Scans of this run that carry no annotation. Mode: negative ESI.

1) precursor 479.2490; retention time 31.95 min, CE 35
{"peakList": [[409.219, 100], [433.332, 96], [305.196, 37], [435.291, 24], [461.303, 20], [349.276, 17], [391.206, 11], [417.274, 10]]}

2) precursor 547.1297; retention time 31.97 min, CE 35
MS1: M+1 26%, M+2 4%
{"peakList": [[503.248, 100]]}

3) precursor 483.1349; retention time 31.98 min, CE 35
{"peakList": [[439.243, 100], [283.085, 17], [465.284, 6]]}

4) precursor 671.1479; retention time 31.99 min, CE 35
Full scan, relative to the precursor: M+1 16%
{"peakList": [[627.322, 100], [283.135, 18], [653.237, 5]]}

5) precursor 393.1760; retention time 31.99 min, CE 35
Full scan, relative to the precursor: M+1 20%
{"peakList": [[348.328, 100], [178.940, 49], [179.964, 22], [377.185, 20], [241.065, 11], [351.002, 10], [242.287, 6], [376.403, 5], [315.264, 5], [148.989, 4]]}

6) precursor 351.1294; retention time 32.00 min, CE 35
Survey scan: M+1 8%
{"peakList": [[189.021, 100], [333.261, 49], [231.170, 30], [248.972, 22], [125.014, 21], [305.164, 16], [291.184, 15], [307.121, 11], [289.093, 11], [127.104, 9]]}

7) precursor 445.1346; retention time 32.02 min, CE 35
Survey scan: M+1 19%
{"peakList": [[401.260, 100], [160.981, 6], [268.856, 5]]}

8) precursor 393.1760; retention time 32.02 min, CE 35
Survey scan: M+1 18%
{"peakList": [[348.114, 100], [178.935, 58], [179.957, 31], [347.189, 24], [241.078, 8], [161.051, 7], [377.150, 5], [142.983, 5], [322.301, 5]]}

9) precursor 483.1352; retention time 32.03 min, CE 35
{"peakList": [[439.281, 100], [283.042, 22], [464.962, 6], [421.289, 5], [243.157, 4]]}

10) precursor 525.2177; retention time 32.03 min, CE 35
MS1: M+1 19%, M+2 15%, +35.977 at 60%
{"peakList": [[479.283, 100], [507.375, 75], [361.175, 41], [433.288, 37], [360.398, 24], [481.454, 20], [445.221, 18], [363.061, 17], [395.132, 14], [437.207, 13]]}

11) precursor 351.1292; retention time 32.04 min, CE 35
{"peakList": [[189.023, 100], [333.122, 40], [291.212, 23], [124.983, 23], [305.158, 20], [231.146, 18], [249.133, 13], [258.947, 13], [289.116, 12], [143.007, 7]]}

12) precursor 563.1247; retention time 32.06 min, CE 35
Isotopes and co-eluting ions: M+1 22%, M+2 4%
{"peakList": [[519.223, 100]]}

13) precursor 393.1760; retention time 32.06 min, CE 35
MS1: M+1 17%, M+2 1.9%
{"peakList": [[348.213, 100], [178.871, 34], [180.024, 21], [377.152, 11], [347.044, 11], [241.118, 10], [160.979, 4]]}

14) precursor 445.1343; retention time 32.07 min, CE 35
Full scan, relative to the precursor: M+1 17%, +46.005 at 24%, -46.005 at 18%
{"peakList": [[401.280, 100], [160.934, 5]]}

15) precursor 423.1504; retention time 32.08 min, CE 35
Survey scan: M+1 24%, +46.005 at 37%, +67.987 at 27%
{"peakList": [[405.250, 100], [293.252, 47], [363.189, 36], [379.244, 21], [240.952, 20], [174.997, 15], [303.303, 15], [157.050, 12], [173.077, 12], [215.063, 9]]}

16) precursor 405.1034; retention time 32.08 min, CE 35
{"peakList": [[240.976, 100], [361.176, 5]]}

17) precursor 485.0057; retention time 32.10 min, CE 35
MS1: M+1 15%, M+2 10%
{"peakList": [[405.128, 100], [423.258, 11]]}

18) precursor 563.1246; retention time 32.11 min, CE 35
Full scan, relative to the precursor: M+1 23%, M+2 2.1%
{"peakList": [[519.182, 100]]}

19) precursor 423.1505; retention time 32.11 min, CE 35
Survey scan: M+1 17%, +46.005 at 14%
{"peakList": [[405.303, 100], [363.289, 54], [292.949, 39], [379.315, 27], [175.009, 24], [377.256, 20], [173.035, 15], [156.993, 10], [240.999, 9], [128.865, 7]]}

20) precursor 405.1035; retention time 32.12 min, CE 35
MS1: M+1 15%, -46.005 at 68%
{"peakList": [[241.073, 100], [361.127, 6]]}

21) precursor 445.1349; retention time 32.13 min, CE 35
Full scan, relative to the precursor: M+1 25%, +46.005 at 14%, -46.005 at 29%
{"peakList": [[401.288, 100], [289.239, 8], [409.331, 5], [357.125, 5], [315.222, 4], [399.088, 4]]}

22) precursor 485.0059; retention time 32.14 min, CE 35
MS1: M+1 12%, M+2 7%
{"peakList": [[405.196, 100], [423.232, 18]]}

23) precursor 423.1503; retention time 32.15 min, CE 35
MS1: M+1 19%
{"peakList": [[405.176, 100], [379.146, 29], [363.313, 29], [293.093, 24], [175.029, 23], [173.103, 17], [387.323, 15], [156.894, 9], [377.244, 8], [361.176, 8]]}

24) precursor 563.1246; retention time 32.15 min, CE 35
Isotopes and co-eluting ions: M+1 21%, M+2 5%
{"peakList": [[519.272, 100], [387.229, 8], [545.229, 4]]}

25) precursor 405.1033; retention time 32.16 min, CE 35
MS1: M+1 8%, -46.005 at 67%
{"peakList": [[241.080, 100], [361.243, 6]]}

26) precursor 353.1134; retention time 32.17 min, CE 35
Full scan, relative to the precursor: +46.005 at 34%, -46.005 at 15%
{"peakList": [[291.158, 100], [334.980, 39], [309.081, 25], [305.181, 9], [261.170, 8], [293.151, 8], [323.206, 7]]}

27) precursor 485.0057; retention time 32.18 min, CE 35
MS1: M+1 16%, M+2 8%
{"peakList": [[405.119, 100], [423.288, 22], [422.446, 5]]}

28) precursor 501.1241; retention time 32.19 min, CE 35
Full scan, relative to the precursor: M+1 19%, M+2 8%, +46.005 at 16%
{"peakList": [[162.979, 100], [337.160, 18], [483.152, 15], [325.281, 11], [439.216, 5], [174.942, 4], [455.229, 4]]}

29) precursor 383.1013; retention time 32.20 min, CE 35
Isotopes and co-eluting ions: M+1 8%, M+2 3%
{"peakList": [[120.881, 100], [221.132, 54], [203.017, 17], [365.262, 12], [337.289, 10], [323.162, 6]]}

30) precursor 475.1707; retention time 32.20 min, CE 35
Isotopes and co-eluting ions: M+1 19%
{"peakList": [[429.247, 100], [433.315, 39], [415.255, 37], [267.085, 14], [457.205, 11], [359.213, 6], [431.223, 5], [465.735, 4]]}

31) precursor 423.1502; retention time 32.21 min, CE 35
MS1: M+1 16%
{"peakList": [[405.238, 100], [363.166, 49], [174.979, 45], [173.025, 23], [293.206, 19], [406.307, 17], [156.971, 17], [379.381, 15], [215.095, 12], [130.955, 9]]}

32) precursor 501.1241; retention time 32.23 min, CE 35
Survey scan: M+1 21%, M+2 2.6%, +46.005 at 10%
{"peakList": [[162.994, 100], [337.210, 15], [325.218, 12], [483.259, 11], [439.207, 4]]}

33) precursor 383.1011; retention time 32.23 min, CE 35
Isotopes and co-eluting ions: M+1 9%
{"peakList": [[120.882, 100], [221.060, 61], [203.042, 23], [240.990, 14], [337.175, 10], [365.243, 8], [364.361, 7], [341.269, 5]]}

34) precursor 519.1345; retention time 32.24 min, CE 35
{"peakList": [[481.706, 100], [500.992, 80], [473.205, 36], [170.924, 31], [474.515, 29], [457.175, 29], [483.435, 26], [308.995, 22], [251.190, 20], [321.117, 19]]}

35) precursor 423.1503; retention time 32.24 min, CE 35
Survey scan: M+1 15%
{"peakList": [[405.206, 100], [363.061, 75], [406.254, 38], [174.888, 38], [173.093, 37], [364.098, 22], [214.953, 22], [293.088, 22], [156.943, 17], [305.149, 15]]}

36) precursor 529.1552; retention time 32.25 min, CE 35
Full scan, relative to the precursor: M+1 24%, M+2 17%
{"peakList": [[367.228, 100], [191.048, 92], [173.000, 33], [337.156, 13], [193.082, 8], [511.207, 7], [349.000, 6], [409.120, 5], [411.303, 5]]}

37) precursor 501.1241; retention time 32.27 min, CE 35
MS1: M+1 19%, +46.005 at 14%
{"peakList": [[163.058, 100], [337.111, 19], [325.167, 11], [483.223, 9], [439.330, 6], [457.181, 4]]}

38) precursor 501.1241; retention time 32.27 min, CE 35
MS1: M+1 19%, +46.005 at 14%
{"peakList": [[162.959, 100], [325.109, 15], [337.234, 14], [163.978, 11], [483.253, 7], [439.180, 6], [175.008, 5]]}

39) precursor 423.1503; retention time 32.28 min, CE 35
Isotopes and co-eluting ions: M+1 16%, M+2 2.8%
{"peakList": [[405.167, 100], [363.311, 60], [174.871, 42], [173.091, 27], [406.269, 21], [156.912, 19], [293.118, 14], [305.143, 11], [364.267, 9], [362.660, 8]]}

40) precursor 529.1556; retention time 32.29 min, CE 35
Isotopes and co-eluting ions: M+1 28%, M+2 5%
{"peakList": [[191.074, 100], [367.178, 84], [173.060, 47], [337.031, 21], [409.242, 11], [511.059, 10]]}

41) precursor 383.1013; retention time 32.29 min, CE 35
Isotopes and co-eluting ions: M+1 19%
{"peakList": [[120.955, 100], [221.026, 66], [203.054, 48], [337.310, 28], [241.015, 14], [365.282, 10], [174.957, 9], [339.404, 7], [323.075, 4], [341.383, 4]]}

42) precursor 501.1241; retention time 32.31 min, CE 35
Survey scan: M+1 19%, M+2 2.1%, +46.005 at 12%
{"peakList": [[162.988, 100], [164.051, 17], [337.118, 16], [483.177, 12], [325.157, 11], [457.200, 6], [175.041, 6]]}

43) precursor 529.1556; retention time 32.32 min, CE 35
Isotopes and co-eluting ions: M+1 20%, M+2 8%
{"peakList": [[190.969, 100], [367.226, 76], [173.091, 49], [337.233, 15], [511.378, 6], [409.219, 4], [192.953, 4]]}

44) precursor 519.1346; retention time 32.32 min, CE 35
{"peakList": [[501.159, 100], [475.298, 27], [473.188, 23], [318.979, 16], [358.038, 15], [427.465, 14], [379.119, 13], [216.802, 12], [437.084, 10], [211.176, 10]]}

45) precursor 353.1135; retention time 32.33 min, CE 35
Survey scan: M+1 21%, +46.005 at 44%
{"peakList": [[291.218, 100], [335.127, 67], [309.207, 60], [293.209, 30], [323.146, 9], [249.107, 8], [261.136, 7], [305.278, 7], [279.262, 5]]}

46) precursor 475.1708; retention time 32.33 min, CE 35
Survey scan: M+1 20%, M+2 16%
{"peakList": [[429.125, 100], [415.291, 49], [433.179, 38], [267.151, 31], [457.311, 19], [430.946, 9], [395.256, 6], [369.338, 5], [309.247, 4], [251.018, 4]]}

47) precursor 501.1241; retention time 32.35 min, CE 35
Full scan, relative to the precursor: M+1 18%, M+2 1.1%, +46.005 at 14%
{"peakList": [[163.079, 100], [337.166, 19], [325.135, 13], [164.019, 11], [483.271, 11], [439.221, 5]]}

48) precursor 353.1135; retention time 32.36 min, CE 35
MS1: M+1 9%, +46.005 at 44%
{"peakList": [[291.205, 100], [309.224, 57], [335.263, 50], [293.072, 21], [323.246, 13], [261.178, 10], [305.209, 9], [185.074, 7], [249.241, 5], [184.083, 4]]}

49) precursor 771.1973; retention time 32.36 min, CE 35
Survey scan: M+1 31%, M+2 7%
{"peakList": [[609.243, 100], [591.197, 40], [651.327, 9], [433.262, 7], [271.196, 6]]}

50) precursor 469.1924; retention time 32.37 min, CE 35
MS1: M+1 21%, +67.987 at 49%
{"peakList": [[423.372, 100], [451.297, 58], [409.269, 53], [293.253, 34], [425.190, 19], [353.336, 13], [156.871, 12], [431.231, 10], [174.873, 10], [184.996, 9]]}

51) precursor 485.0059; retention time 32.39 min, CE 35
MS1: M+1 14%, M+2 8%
{"peakList": [[405.156, 100], [406.178, 49], [423.332, 10]]}

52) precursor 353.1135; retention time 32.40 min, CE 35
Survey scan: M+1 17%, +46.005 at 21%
{"peakList": [[291.164, 100], [335.077, 44], [309.120, 42], [293.118, 16], [305.156, 13], [261.089, 9], [323.234, 8], [185.086, 6], [334.328, 5]]}

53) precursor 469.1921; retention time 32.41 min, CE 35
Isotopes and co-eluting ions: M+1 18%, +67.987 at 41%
{"peakList": [[423.288, 100], [451.323, 51], [293.193, 31], [409.139, 18], [184.948, 10], [425.119, 9], [175.054, 9], [389.476, 7], [283.278, 7], [157.074, 5]]}

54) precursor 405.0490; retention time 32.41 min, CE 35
{"peakList": [[240.983, 100]]}

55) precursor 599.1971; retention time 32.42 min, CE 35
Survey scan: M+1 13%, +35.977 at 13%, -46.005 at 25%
{"peakList": [[391.082, 100], [553.020, 83], [581.259, 47], [555.325, 38], [361.233, 31], [373.178, 21], [469.114, 20], [512.305, 14], [513.299, 14], [580.092, 9]]}

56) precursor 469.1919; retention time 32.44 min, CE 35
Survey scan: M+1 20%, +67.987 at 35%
{"peakList": [[423.341, 100], [451.306, 72], [409.297, 61], [293.163, 37], [185.072, 24], [175.046, 19], [161.024, 16], [425.156, 10], [431.107, 7], [450.429, 7]]}

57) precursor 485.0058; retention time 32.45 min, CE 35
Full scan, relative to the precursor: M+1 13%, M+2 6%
{"peakList": [[405.112, 100], [406.168, 20]]}

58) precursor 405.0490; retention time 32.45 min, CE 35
{"peakList": [[240.993, 100]]}

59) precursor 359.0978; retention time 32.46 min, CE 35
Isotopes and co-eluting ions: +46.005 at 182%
{"peakList": [[197.076, 100]]}

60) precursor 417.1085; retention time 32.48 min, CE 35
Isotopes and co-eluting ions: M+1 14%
{"peakList": [[144.994, 100], [119.007, 46], [285.068, 15], [164.978, 12], [353.107, 11], [399.114, 6], [373.114, 4]]}

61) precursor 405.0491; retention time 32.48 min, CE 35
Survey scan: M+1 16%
{"peakList": [[241.062, 100]]}

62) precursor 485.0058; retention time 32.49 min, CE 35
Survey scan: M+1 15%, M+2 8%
{"peakList": [[405.159, 100], [406.125, 21]]}

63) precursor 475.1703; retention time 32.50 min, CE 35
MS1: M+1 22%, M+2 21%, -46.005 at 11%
{"peakList": [[429.078, 100], [267.164, 16], [433.247, 15], [457.453, 9], [415.258, 9], [395.147, 7], [329.091, 5], [343.064, 5], [431.295, 5]]}

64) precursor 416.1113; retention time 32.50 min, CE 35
{"peakList": [[145.034, 100], [353.103, 78], [118.989, 41], [372.375, 14], [328.296, 12], [153.176, 10], [369.688, 10], [371.326, 10], [144.012, 9], [164.112, 6]]}

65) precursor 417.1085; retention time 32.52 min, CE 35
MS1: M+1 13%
{"peakList": [[144.942, 100], [119.004, 43], [353.132, 16], [285.134, 15], [164.969, 14], [373.060, 12], [293.080, 7], [371.294, 6], [399.403, 5], [354.096, 4]]}

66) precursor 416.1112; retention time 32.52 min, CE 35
{"peakList": [[352.969, 100], [144.987, 84], [118.990, 63], [398.164, 46], [144.001, 19], [315.246, 10], [165.041, 9], [118.023, 9], [291.175, 9], [353.707, 8]]}

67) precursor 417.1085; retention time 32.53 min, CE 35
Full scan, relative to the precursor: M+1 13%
{"peakList": [[144.999, 100], [119.087, 59], [285.197, 38], [145.957, 36], [357.996, 15], [293.120, 14], [255.105, 12], [294.125, 12], [354.122, 11], [240.958, 11]]}

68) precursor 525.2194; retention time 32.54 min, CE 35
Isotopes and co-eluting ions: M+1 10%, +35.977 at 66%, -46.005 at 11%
{"peakList": [[479.265, 100], [373.226, 85], [361.060, 85], [481.283, 63], [507.306, 45], [433.325, 31], [445.044, 22], [435.389, 17], [363.257, 15], [345.262, 13]]}

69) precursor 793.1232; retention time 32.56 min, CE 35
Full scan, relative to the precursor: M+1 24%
{"peakList": [[441.072, 100], [351.196, 40]]}

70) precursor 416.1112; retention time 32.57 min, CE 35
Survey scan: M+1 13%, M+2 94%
{"peakList": [[144.974, 100], [353.191, 70], [118.912, 31], [253.224, 16], [371.134, 15], [397.283, 14], [371.959, 13], [370.121, 12], [383.186, 10], [241.914, 9]]}

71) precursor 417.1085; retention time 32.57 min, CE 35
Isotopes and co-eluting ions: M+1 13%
{"peakList": [[144.915, 100], [119.031, 68], [285.076, 52], [373.136, 41], [145.944, 37], [120.015, 29], [213.178, 20], [372.209, 19], [374.156, 19], [400.315, 15]]}

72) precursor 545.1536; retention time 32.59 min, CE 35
{"peakList": [[383.302, 100], [501.388, 24], [527.311, 19], [382.672, 8], [526.463, 7], [293.319, 6], [485.487, 5], [381.354, 5], [323.316, 5], [221.013, 4]]}

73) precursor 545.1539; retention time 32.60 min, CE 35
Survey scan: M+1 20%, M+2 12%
{"peakList": [[383.204, 100], [323.111, 12], [501.368, 12], [527.073, 5], [455.300, 5], [221.179, 5]]}

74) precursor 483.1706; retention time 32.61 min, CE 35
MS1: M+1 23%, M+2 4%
{"peakList": [[321.140, 100], [159.035, 39], [439.212, 27], [261.110, 26], [283.097, 8], [230.865, 4], [465.327, 4], [183.083, 4]]}

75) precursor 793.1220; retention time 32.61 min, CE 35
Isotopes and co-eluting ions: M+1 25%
{"peakList": [[441.223, 100], [351.182, 38], [350.342, 5], [440.177, 5], [763.352, 4]]}

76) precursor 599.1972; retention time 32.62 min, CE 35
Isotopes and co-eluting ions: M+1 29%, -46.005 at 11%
{"peakList": [[391.004, 100], [552.840, 62], [513.060, 27], [512.248, 24], [373.175, 23], [581.273, 19], [555.119, 12], [469.461, 10], [590.311, 9], [241.287, 6]]}

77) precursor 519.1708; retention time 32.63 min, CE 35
{"peakList": [[501.242, 100], [221.103, 55], [262.951, 39], [178.948, 32], [195.070, 24], [177.119, 23], [321.019, 17], [311.147, 12], [473.364, 11], [433.397, 11]]}

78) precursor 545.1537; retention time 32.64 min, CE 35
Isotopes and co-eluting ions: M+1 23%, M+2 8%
{"peakList": [[383.156, 100], [501.386, 5], [323.181, 4], [399.257, 4]]}

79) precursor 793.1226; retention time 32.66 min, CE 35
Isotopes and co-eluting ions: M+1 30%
{"peakList": [[441.156, 100], [351.185, 51], [442.122, 7], [440.311, 7], [775.430, 6], [763.502, 6]]}

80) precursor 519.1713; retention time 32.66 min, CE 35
{"peakList": [[501.347, 100], [262.963, 70], [179.015, 64], [177.118, 45], [489.383, 33], [221.073, 26], [399.294, 24], [433.261, 22], [369.122, 21], [195.087, 17]]}

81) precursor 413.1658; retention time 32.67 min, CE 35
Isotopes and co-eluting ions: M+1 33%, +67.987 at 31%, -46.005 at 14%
{"peakList": [[367.201, 100], [221.014, 4]]}

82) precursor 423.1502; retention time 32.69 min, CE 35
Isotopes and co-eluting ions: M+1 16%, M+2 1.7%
{"peakList": [[405.179, 100], [363.198, 73], [174.927, 65], [173.095, 30], [156.939, 17], [305.235, 14], [130.983, 13], [191.082, 10], [377.140, 8], [160.955, 7]]}

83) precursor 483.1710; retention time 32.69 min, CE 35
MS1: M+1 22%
{"peakList": [[321.140, 100], [159.059, 47], [261.142, 33], [439.054, 13], [230.910, 10], [283.111, 7], [182.970, 4]]}

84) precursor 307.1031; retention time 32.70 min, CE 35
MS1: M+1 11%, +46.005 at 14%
{"peakList": [[243.200, 100], [261.054, 14], [263.079, 11], [289.149, 6], [292.344, 6]]}

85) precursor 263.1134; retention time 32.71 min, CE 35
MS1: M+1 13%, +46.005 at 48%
{"peakList": [[245.168, 100], [218.943, 99], [216.994, 44], [227.284, 36], [205.121, 19], [179.187, 16], [144.830, 16], [155.005, 14], [183.099, 13], [229.004, 9]]}

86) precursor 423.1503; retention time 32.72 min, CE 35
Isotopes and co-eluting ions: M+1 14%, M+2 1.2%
{"peakList": [[405.174, 100], [363.250, 58], [175.009, 41], [377.230, 25], [172.948, 23], [157.026, 19], [130.928, 13], [361.199, 10], [215.148, 9], [191.142, 8]]}

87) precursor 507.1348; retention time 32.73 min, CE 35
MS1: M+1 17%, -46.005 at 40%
{"peakList": [[423.228, 100], [343.082, 59], [461.290, 56], [489.224, 24], [410.995, 19], [463.282, 19], [427.168, 16], [345.203, 10], [285.037, 9], [375.247, 9]]}

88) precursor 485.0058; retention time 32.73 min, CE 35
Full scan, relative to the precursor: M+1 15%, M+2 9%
{"peakList": [[405.101, 100], [321.063, 6], [322.154, 5]]}

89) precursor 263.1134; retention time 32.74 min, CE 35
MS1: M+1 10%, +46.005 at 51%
{"peakList": [[245.189, 100], [219.063, 51], [216.988, 33], [215.195, 21], [248.215, 14], [203.136, 13], [175.195, 9], [229.132, 9], [190.851, 7], [118.901, 6]]}

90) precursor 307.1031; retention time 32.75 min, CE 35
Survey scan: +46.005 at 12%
{"peakList": [[243.182, 100], [131.064, 10], [261.072, 8], [292.187, 6], [288.943, 5], [263.064, 5]]}

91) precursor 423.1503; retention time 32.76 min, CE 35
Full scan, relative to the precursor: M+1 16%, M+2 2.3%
{"peakList": [[405.245, 100], [363.254, 98], [174.995, 50], [377.308, 48], [173.166, 21], [157.044, 21], [305.279, 18], [193.131, 17], [335.131, 14], [387.188, 13]]}

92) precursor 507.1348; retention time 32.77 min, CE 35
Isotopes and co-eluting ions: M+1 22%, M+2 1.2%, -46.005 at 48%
{"peakList": [[461.190, 100], [423.298, 62], [489.323, 41], [343.139, 31], [463.290, 22], [442.424, 13], [427.213, 13], [341.185, 11], [487.352, 8], [417.319, 7]]}

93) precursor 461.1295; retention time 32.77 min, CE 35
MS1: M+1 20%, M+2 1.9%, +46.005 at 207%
{"peakList": [[293.187, 100], [401.175, 47], [371.199, 38], [167.100, 22], [299.163, 12], [232.998, 10], [148.893, 9], [239.082, 9], [209.037, 7], [191.102, 5]]}

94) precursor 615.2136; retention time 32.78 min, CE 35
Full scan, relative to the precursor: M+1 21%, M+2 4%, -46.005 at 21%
{"peakList": [[527.224, 100], [331.268, 77], [570.934, 47], [493.295, 45], [422.918, 30], [373.141, 28], [599.545, 27], [569.390, 26], [597.352, 24], [365.315, 23]]}

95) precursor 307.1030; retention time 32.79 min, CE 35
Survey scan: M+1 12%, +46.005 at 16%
{"peakList": [[243.107, 100], [263.033, 8], [261.197, 5], [289.112, 4], [131.118, 4]]}

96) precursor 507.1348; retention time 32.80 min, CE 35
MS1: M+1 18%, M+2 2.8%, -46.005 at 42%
{"peakList": [[423.291, 100], [461.324, 89], [463.278, 82], [343.068, 63], [345.297, 61], [489.400, 54], [427.218, 31], [257.067, 29], [488.251, 26], [462.259, 25]]}

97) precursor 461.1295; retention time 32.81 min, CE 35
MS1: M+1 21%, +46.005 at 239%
{"peakList": [[293.204, 100], [401.122, 42], [371.202, 33], [167.009, 19], [233.080, 13], [299.171, 10], [148.959, 9], [239.092, 8], [209.031, 8], [221.034, 7]]}

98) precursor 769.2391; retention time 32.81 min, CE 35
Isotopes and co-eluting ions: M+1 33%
{"peakList": [[461.238, 100], [751.159, 19], [262.866, 7], [293.129, 7], [401.035, 6], [517.280, 6], [709.196, 4], [305.880, 4]]}

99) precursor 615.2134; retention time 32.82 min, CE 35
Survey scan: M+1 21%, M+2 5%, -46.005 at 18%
{"peakList": [[527.032, 100], [493.252, 79], [331.129, 75], [569.144, 65], [571.261, 45], [449.122, 32], [365.240, 31], [597.385, 29], [529.435, 28], [438.963, 26]]}

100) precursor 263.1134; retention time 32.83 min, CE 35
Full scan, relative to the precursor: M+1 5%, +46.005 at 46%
{"peakList": [[245.137, 100], [219.044, 97], [217.137, 52], [226.915, 37], [121.019, 24], [215.036, 18], [99.093, 10], [173.185, 8], [248.134, 6], [136.893, 5]]}

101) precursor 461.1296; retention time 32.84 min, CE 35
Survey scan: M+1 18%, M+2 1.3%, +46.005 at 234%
{"peakList": [[293.083, 100], [401.193, 39], [371.193, 35], [166.963, 18], [232.957, 12], [299.192, 11], [148.905, 10], [239.164, 10], [341.248, 7], [209.035, 6]]}

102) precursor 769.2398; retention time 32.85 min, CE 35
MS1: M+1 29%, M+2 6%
{"peakList": [[461.230, 100], [751.194, 14], [275.245, 6], [293.148, 6], [401.123, 5], [371.118, 4], [645.358, 4]]}

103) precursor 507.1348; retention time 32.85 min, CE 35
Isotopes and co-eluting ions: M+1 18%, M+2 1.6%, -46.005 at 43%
{"peakList": [[464.217, 100], [490.318, 37], [463.052, 32], [489.277, 26], [315.315, 25], [424.434, 23], [460.419, 23], [345.263, 22], [448.292, 18], [461.842, 17]]}

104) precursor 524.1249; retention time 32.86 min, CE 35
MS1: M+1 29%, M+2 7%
{"peakList": [[461.136, 100], [478.293, 11], [438.094, 9], [505.264, 8], [373.198, 8], [493.332, 8], [480.033, 8], [484.499, 7], [463.219, 6], [347.183, 6]]}

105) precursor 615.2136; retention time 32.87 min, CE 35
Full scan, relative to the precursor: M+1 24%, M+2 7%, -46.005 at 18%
{"peakList": [[493.306, 100], [527.375, 75], [571.248, 54], [597.387, 48], [481.374, 47], [569.171, 46], [331.278, 45], [523.194, 45], [509.144, 33], [562.880, 28]]}

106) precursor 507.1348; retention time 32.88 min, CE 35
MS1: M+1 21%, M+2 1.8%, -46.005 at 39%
{"peakList": [[462.229, 100], [489.125, 33], [472.234, 32], [343.091, 31], [461.246, 26], [490.262, 26], [441.972, 25], [428.256, 23], [343.925, 22], [463.183, 20]]}

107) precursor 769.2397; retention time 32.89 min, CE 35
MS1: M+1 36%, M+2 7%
{"peakList": [[461.247, 100], [751.307, 17], [293.121, 8], [733.301, 7], [725.254, 6], [709.340, 6], [690.832, 5], [721.114, 4]]}

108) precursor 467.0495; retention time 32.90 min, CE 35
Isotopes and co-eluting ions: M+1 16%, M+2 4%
{"peakList": [[423.140, 100], [381.156, 49]]}

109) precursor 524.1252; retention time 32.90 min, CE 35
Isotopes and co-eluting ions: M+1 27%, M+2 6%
{"peakList": [[461.202, 100], [505.300, 44], [347.304, 25], [506.482, 23], [478.063, 20], [438.393, 14], [373.090, 11], [487.187, 8], [391.226, 8], [463.229, 8]]}

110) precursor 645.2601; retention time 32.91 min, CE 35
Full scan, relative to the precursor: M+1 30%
{"peakList": [[627.362, 100], [469.280, 61], [307.150, 10], [585.318, 9], [609.410, 8], [451.518, 7], [483.142, 6], [527.670, 5], [599.244, 5]]}

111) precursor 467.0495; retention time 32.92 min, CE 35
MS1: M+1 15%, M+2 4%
{"peakList": [[423.140, 100], [381.263, 50]]}

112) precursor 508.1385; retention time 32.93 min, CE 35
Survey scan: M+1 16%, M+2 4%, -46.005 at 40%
{"peakList": [[424.483, 100], [489.278, 90], [461.820, 76], [464.240, 65], [427.942, 39], [345.181, 30], [420.266, 29], [373.238, 28], [322.252, 27], [421.080, 27]]}

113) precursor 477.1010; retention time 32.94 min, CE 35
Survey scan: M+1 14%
{"peakList": [[138.894, 100], [431.143, 12], [337.193, 10], [433.086, 9], [459.317, 6]]}

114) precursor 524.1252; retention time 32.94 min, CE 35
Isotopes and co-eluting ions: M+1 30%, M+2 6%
{"peakList": [[461.231, 100], [505.453, 58], [506.363, 23], [463.274, 22], [347.122, 22], [359.173, 21], [348.263, 10], [406.334, 9], [185.239, 9], [458.781, 7]]}

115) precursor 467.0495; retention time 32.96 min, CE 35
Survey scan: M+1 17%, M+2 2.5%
{"peakList": [[423.134, 100], [381.120, 49], [449.207, 5]]}

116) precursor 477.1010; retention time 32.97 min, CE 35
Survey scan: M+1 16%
{"peakList": [[138.970, 100], [431.046, 15], [337.220, 9], [459.321, 7], [433.095, 6]]}

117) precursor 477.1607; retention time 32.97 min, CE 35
{"peakList": [[138.992, 100], [337.192, 12], [431.224, 12], [459.261, 5], [433.074, 5]]}

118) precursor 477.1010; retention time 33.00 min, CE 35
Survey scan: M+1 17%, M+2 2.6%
{"peakList": [[138.882, 100], [337.162, 11], [431.106, 9], [433.211, 6], [459.261, 4]]}

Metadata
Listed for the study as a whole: Petroselinum crispum, blank sample
Acquired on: LTQ-FT (Thermo Fisher Scientific)
Sample: tissue: root; cultivar: Paramount; organism: Petroselinum crispum; treatment: cultivation shelf grown, 15N labeled
Data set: LC-MS analysis of parsley
Accession: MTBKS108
